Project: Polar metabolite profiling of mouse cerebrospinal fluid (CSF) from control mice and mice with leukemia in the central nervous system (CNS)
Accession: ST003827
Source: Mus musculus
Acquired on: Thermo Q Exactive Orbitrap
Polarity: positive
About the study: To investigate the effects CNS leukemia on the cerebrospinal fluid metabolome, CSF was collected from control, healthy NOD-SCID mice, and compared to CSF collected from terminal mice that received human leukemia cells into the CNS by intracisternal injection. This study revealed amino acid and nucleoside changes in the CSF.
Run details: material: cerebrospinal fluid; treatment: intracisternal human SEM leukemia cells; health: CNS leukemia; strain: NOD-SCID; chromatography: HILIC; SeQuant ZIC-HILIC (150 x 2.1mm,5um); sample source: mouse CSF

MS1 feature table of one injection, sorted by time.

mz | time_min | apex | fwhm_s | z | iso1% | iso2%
376.086 | 11.07 | 6.7e5 | 81 | - | - | -
308.060 | 11.07 | 6.2e5 | 16 | - | - | -
364.086 | 11.07 | 6.0e5 | 48 | - | - | -
402.102 | 11.07 | 5.7e5 | 72 | - | - | -
213.039 | 11.07 | 5.3e5 | 14 | - | - | -
424.108 | 11.07 | 5.0e5 | 69 | - | - | -
351.102 | 11.07 | 4.6e5 | 30 | - | - | -
185.044 | 11.07 | 4.5e5 | 21 | - | - | -
441.065 | 11.07 | 4.3e5 | 27 | - | - | -
286.055 | 11.07 | 4.3e5 | 67 | - | - | -
259.044 | 11.07 | 4.1e5 | 75 | - | - | -
351.032 | 11.07 | 4.0e5 | 13 | - | - | -
231.061 | 11.07 | 4.0e5 | 13 | - | - | -
404.081 | 11.07 | 4.0e5 | 33 | - | - | -
422.092 | 11.07 | 3.6e5 | 43 | - | - | -
217.045 | 11.07 | 3.5e5 | 6 | - | - | -
342.102 | 11.07 | 3.5e5 | 37 | - | - | -
370.097 | 11.07 | 3.4e5 | 59 | - | - | -
393.102 | 11.07 | 3.2e5 | 30 | - | - | -
454.997 | 11.07 | 3.1e5 | 17 | - | - | -
262.055 | 11.07 | 2.9e5 | 54 | - | - | -
155.034 | 11.07 | 2.7e5 | 14 | - | - | -
167.034 | 11.07 | 2.7e5 | 14 | - | - | -
349.087 | 11.07 | 2.6e5 | 65 | - | - | -
464.102 | 11.07 | 2.6e5 | 70 | - | - | -
423.123 | 11.07 | 2.3e5 | 21 | - | - | -
472.129 | 11.07 | 2.2e5 | 59 | - | - | -
237.079 | 11.07 | 2.2e5 | 13 | - | - | -
265.055 | 11.07 | 2.2e5 | 8 | - | - | -
440.102 | 11.07 | 2.1e5 | 21 | - | - | -
384.092 | 11.07 | 2.1e5 | 59 | - | - | -
256.045 | 11.07 | 2.0e5 | 29 | - | - | -
417.064 | 11.07 | 2.0e5 | 16 | - | - | -
201.039 | 11.07 | 2.0e5 | 8 | - | - | -
448.120 | 11.07 | 1.9e5 | 13 | - | - | -
339.102 | 11.09 | 1.8e6 | 17 | - | - | -
442.062 | 11.09 | 1.6e6 | 27 | - | - | -
222.060 | 11.09 | 7.4e5 | 24 | - | - | -
252.071 | 11.09 | 5.9e5 | 27 | - | - | -
200.040 | 11.09 | 5.2e5 | 32 | - | - | -
257.029 | 11.09 | 4.9e5 | 21 | - | - | -
198.027 | 11.09 | 4.9e5 | 11 | - | - | -
241.066 | 11.09 | 4.0e5 | 27 | - | - | -
458.021 | 11.09 | 3.6e5 | 10 | - | - | -
175.071 | 11.09 | 3.5e5 | 13 | - | - | -
456.134 | 11.09 | 3.4e5 | 54 | - | - | -
324.128 | 11.09 | 3.1e5 | 38 | - | - | -
476.033 | 11.09 | 2.8e5 | 13 | - | - | -
562.156 | 11.09 | 2.7e5 | 8 | - | - | -
245.029 | 11.09 | 2.5e5 | 22 | - | - | -
210.039 | 11.09 | 2.4e5 | 16 | - | - | -
405.065 | 11.09 | 2.3e5 | 17 | - | - | -
171.028 | 11.09 | 2.0e5 | 8 | - | - | -
204.147 | 11.09 | 1.9e5 | 13 | - | - | -
231.011 | 11.12 | 2.1e6 | 14 | - | - | -
181.090 | 11.12 | 1.4e6 | 65 | - | - | -
295.065 | 11.12 | 1.1e6 | 13 | - | - | -
249.107 | 11.12 | 9.1e5 | 6 | - | - | -
252.992 | 11.12 | 7.0e5 | 8 | - | - | -
171.040 | 11.12 | 7.0e5 | 14 | - | - | -
297.021 | 11.12 | 4.6e5 | 19 | - | - | -
115.039 | 11.12 | 3.3e5 | 69 | - | - | -
313.051 | 11.12 | 3.0e5 | 19 | - | - | -
261.060 | 11.12 | 2.5e5 | 51 | - | - | -
259.055 | 11.12 | 2.4e5 | 24 | - | - | -
152.034 | 11.12 | 2.0e5 | 11 | - | - | -
281.097 | 11.12 | 1.9e5 | 11 | - | - | -
305.047 | 11.15 | 5.5e5 | 14 | - | - | -
300.091 | 11.15 | 3.2e5 | 13 | - | - | -
401.069 | 11.15 | 2.4e5 | 27 | - | - | -
165.051 | 11.17 | 5.6e5 | 30 | - | - | -
319.063 | 11.17 | 5.1e5 | 24 | - | - | -
141.018 | 11.17 | 4.7e5 | 19 | - | - | -
279.070 | 11.17 | 4.7e5 | 27 | - | - | -
447.018 | 11.20 | 4.3e5 | 29 | - | - | -
311.108 | 11.20 | 2.9e5 | 24 | - | - | -
180.050 | 11.23 | 2.2e6 | 13 | - | - | -
342.138 | 11.23 | 8.6e5 | 30 | - | - | -
276.042 | 11.23 | 5.4e5 | 19 | - | - | -
320.097 | 11.25 | 1.4e6 | 32 | - | - | -
354.082 | 11.25 | 6.6e5 | 41 | - | - | -
317.049 | 11.25 | 4.7e5 | 19 | - | - | -
268.066 | 11.25 | 4.6e5 | 14 | - | - | -
221.149 | 11.25 | 4.3e5 | 11 | - | - | -
476.102 | 11.25 | 3.3e5 | 53 | - | - | -
338.107 | 11.28 | 1.9e6 | 27 | - | - | -
378.102 | 11.28 | 1.2e6 | 43 | - | - | -
291.129 | 11.28 | 1.1e6 | 13 | - | - | -
390.102 | 11.28 | 9.2e5 | 68 | - | - | -
352.086 | 11.28 | 8.1e5 | 88 | - | - | -
236.123 | 11.28 | 7.0e5 | 29 | - | - | -
388.086 | 11.28 | 5.8e5 | 73 | - | - | -
331.065 | 11.28 | 3.3e5 | 29 | - | - | -
361.075 | 11.28 | 3.2e5 | 45 | - | - | -
302.048 | 11.28 | 3.1e5 | 21 | - | - | -
428.081 | 11.28 | 3.0e5 | 27 | - | - | -
343.065 | 11.28 | 2.8e5 | 24 | - | - | -
217.081 | 11.28 | 2.8e5 | 24 | - | - | -
520.129 | 11.28 | 2.7e5 | 14 | - | - | -
296.160 | 11.28 | 2.4e5 | 18 | - | - | -
289.054 | 11.28 | 2.4e5 | 35 | - | - | -
508.129 | 11.28 | 2.3e5 | 73 | - | - | -
279.089 | 11.28 | 2.3e5 | 19 | - | - | -
182.091 | 11.28 | 2.2e5 | 65 | - | - | -
452.139 | 11.28 | 2.1e5 | 24 | - | - | -
169.060 | 11.28 | 2.0e5 | 21 | - | - | -
387.065 | 11.28 | 1.9e5 | 14 | - | - | -
412.144 | 11.28 | 1.9e5 | 10 | - | - | -
154.097 | 11.28 | 1.8e5 | 13 | - | - | -
345.092 | 11.28 | 1.7e5 | 19 | - | - | -
165.087 | 11.31 | 1.6e6 | 18 | - | - | -
231.097 | 11.31 | 1.5e6 | 14 | - | - | -
280.065 | 11.31 | 1.3e6 | 16 | - | - | -
277.102 | 11.31 | 6.0e5 | 24 | - | - | -
374.070 | 11.31 | 2.7e5 | 32 | - | - | -
241.081 | 11.31 | 2.6e5 | 24 | - | - | -
304.077 | 11.31 | 2.6e5 | 10 | - | - | -
167.045 | 11.31 | 2.4e5 | 67 | - | - | -
312.128 | 11.31 | 2.2e5 | 51 | - | - | -
391.097 | 11.31 | 1.9e5 | 30 | - | - | -
312.071 | 11.31 | 1.9e5 | 11 | - | - | -
359.069 | 11.33 | 1.2e6 | 13 | - | - | -
164.055 | 11.33 | 1.2e6 | 14 | - | - | -
470.093 | 11.33 | 3.5e5 | 40 | - | - | -
364.065 | 11.33 | 3.3e5 | 10 | - | - | -
333.042 | 11.33 | 3.2e5 | 22 | - | - | -
447.123 | 11.33 | 2.7e5 | 14 | - | - | -
382.145 | 11.36 | 7.1e5 | 14 | - | - | -
335.071 | 11.36 | 5.6e5 | 14 | - | - | -
177.050 | 11.36 | 3.7e5 | 11 | - | - | -
380.081 | 11.36 | 2.5e5 | 25 | - | - | -
327.080 | 11.36 | 2.5e5 | 11 | - | - | -
305.097 | 11.39 | 1.7e6 | 16 | - | - | -
375.114 | 11.39 | 9.7e5 | 13 | - | - | -
350.155 | 11.39 | 9.3e5 | 14 | - | - | -
709.932 | 11.39 | 4.2e5 | 27 | - | - | -
283.055 | 11.39 | 3.9e5 | 14 | - | - | -
267.118 | 11.39 | 2.4e5 | 38 | - | - | -
247.055 | 11.41 | 1.4e6 | 13 | - | - | -
277.066 | 11.41 | 1.4e6 | 19 | - | - | -
334.087 | 11.41 | 1.4e6 | 14 | - | - | -
427.094 | 11.44 | 1.0e6 | 13 | - | - | -
307.065 | 11.44 | 8.8e5 | 13 | - | - | -
249.071 | 11.44 | 4.8e5 | 16 | - | - | -
392.081 | 11.44 | 2.3e5 | 116 | - | - | -
360.113 | 11.47 | 1.8e6 | 13 | 1 | 11 | 11
388.144 | 11.47 | 1.5e6 | 14 | - | - | -
365.068 | 11.47 | 1.3e6 | 11 | - | - | -
309.128 | 11.47 | 5.6e5 | 24 | - | - | -
181.008 | 11.47 | 5.4e5 | 27 | - | - | -
332.060 | 11.47 | 3.7e5 | 37 | - | - | -
219.097 | 11.47 | 3.6e5 | 22 | - | - | -
325.075 | 11.47 | 3.1e5 | 13 | - | - | -
243.049 | 11.47 | 2.3e5 | 10 | - | - | -
321.128 | 11.47 | 2.2e5 | 8 | - | - | -
381.041 | 11.47 | 2.1e5 | 6 | - | - | -
218.102 | 11.47 | 2.0e5 | 22 | - | - | -
538.139 | 11.47 | 1.6e5 | 10 | - | - | -
142.142 | 11.47 | 1.4e5 | 19 | - | - | -
362.070 | 11.49 | 2.9e5 | 37 | - | - | -
828.087 | 11.49 | 2.9e5 | 27 | - | - | -
828.255 | 11.49 | 2.7e5 | 24 | - | - | -
206.092 | 11.49 | 2.7e5 | 101 | - | - | -
421.107 | 11.49 | 2.4e5 | 54 | - | - | -
205.154 | 11.49 | 2.3e5 | 16 | - | - | -
432.031 | 11.49 | 1.9e5 | 100 | - | - | -
136.039 | 11.49 | 1.9e5 | 100 | - | - | -
351.045 | 11.49 | 1.8e5 | 8 | - | - | -
337.123 | 11.49 | 1.8e5 | 13 | - | - | -
112.058 | 11.49 | 1.5e5 | 14 | - | - | -
264.071 | 11.52 | 1.8e6 | 32 | 1 | 11 | -
710.219 | 11.52 | 3.1e5 | 22 | - | - | -
328.066 | 11.52 | 3.1e5 | 96 | - | - | -
710.077 | 11.52 | 3.0e5 | 26 | - | - | -
478.118 | 11.52 | 2.9e5 | 99 | - | - | -
355.097 | 11.52 | 2.7e5 | 16 | - | - | -
330.029 | 11.52 | 2.3e5 | 18 | - | - | -
127.058 | 11.52 | 1.9e5 | 61 | - | - | -
344.060 | 11.52 | 1.9e5 | 58 | - | - | -
152.082 | 11.52 | 1.5e5 | 10 | - | - | -
109.076 | 11.52 | 1.4e5 | 8 | - | - | -
152.070 | 11.52 | 1.4e5 | 18 | - | - | -
229.045 | 11.55 | 6.6e5 | 16 | - | - | -
242.641 | 11.55 | 5.5e5 | 14 | - | - | -
336.139 | 11.55 | 4.2e5 | 13 | - | - | -
110.060 | 11.55 | 1.6e5 | 11 | - | - | -
199.180 | 11.55 | 1.3e5 | 11 | - | - | -
144.138 | 11.57 | 6.7e5 | 482 | - | - | -
370.073 | 11.57 | 4.0e5 | 13 | - | - | -
267.060 | 11.57 | 4.0e5 | 11 | - | - | -
217.045 | 11.57 | 2.2e5 | 14 | - | - | -
97.991 | 11.57 | 1.9e5 | 14 | - | - | -
414.102 | 11.57 | 1.8e5 | 21 | - | - | -
269.061 | 11.57 | 1.7e5 | 10 | - | - | -
129.102 | 11.57 | 1.5e5 | 16 | - | - | -
172.060 | 11.60 | 1.8e6 | 18 | - | - | -
411.123 | 11.60 | 1.3e6 | 18 | - | - | -
304.161 | 11.60 | 9.1e5 | 13 | - | - | -
276.155 | 11.60 | 6.6e5 | 13 | - | - | -
367.133 | 11.60 | 4.1e5 | 21 | - | - | -
